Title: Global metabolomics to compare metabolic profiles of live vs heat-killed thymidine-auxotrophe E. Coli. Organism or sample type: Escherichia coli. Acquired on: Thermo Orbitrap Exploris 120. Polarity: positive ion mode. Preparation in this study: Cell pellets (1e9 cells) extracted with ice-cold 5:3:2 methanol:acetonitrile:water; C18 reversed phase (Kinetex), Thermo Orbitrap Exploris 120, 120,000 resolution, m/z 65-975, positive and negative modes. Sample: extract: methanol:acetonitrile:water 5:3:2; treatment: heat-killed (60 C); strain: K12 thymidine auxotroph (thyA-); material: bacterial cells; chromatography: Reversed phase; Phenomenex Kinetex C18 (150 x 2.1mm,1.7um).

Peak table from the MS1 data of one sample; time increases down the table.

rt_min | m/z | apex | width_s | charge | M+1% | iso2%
2.22 | 327.214 | 5.9e4 | 4 | - | - | -
2.22 | 469.222 | 5.7e4 | 1 | - | - | -
2.22 | 301.636 | 5.7e4 | 2 | - | - | -
2.22 | 116.825 | 4.7e4 | 3 | - | - | -
2.22 | 706.592 | 4.6e4 | 8 | - | - | -
2.22 | 772.688 | 4.6e4 | 7 | - | - | -
2.22 | 815.701 | 4.5e4 | 6 | - | - | -
2.22 | 116.573 | 4.5e4 | 4 | - | - | -
2.23 | 578.244 | 2.8e5 | 5 | 1 | 29 | -
2.23 | 639.946 | 1.0e5 | 4 | - | - | -
2.23 | 588.200 | 9.9e4 | 5 | - | - | -
2.23 | 770.682 | 8.9e4 | 42 | - | - | -
2.23 | 561.215 | 8.2e4 | 4 | - | - | -
2.23 | 508.269 | 7.0e4 | 2 | - | - | -
2.23 | 186.185 | 6.6e4 | 2 | - | - | -
2.23 | 302.636 | 6.2e4 | 4 | - | - | -
2.23 | 125.071 | 1.8e5 | 2 | - | - | -
2.23 | 563.239 | 1.2e5 | 4 | 1 | 33 | 57
2.23 | 643.252 | 1.2e5 | 2 | - | - | -
2.23 | 731.542 | 8.6e4 | 13 | - | - | -
2.23 | 638.296 | 7.5e4 | 2 | - | - | -
2.23 | 661.960 | 6.9e4 | 5 | - | - | -
2.23 | 281.625 | 5.9e4 | 4 | - | - | -
2.23 | 160.074 | 5.7e4 | 4 | - | - | -
2.23 | 96.068 | 5.7e4 | 2 | - | - | -
2.23 | 144.113 | 5.3e4 | 4 | - | - | -
2.23 | 155.118 | 3.6e4 | 1 | - | - | -
2.23 | 656.188 | 3.5e4 | 1 | - | - | -
2.24 | 646.232 | 1.7e5 | 5 | 1 | 28 | -
2.24 | 238.217 | 1.4e5 | 2 | - | - | -
2.24 | 175.098 | 1.0e5 | 4 | - | - | -
2.24 | 200.093 | 5.9e4 | 3 | - | - | -
2.24 | 636.203 | 5.2e4 | 5 | - | - | -
2.24 | 533.285 | 4.9e4 | 2 | - | - | -
2.24 | 233.117 | 4.7e4 | 2 | - | - | -
2.24 | 128.118 | 7.7e5 | 2 | - | - | -
2.24 | 126.103 | 7.6e5 | 4 | - | - | -
2.24 | 146.980 | 6.7e5 | 2 | - | - | -
2.24 | 637.465 | 3.3e5 | 11 | 2 | 68 | -
2.24 | 76.039 | 1.4e5 | 9 | - | - | -
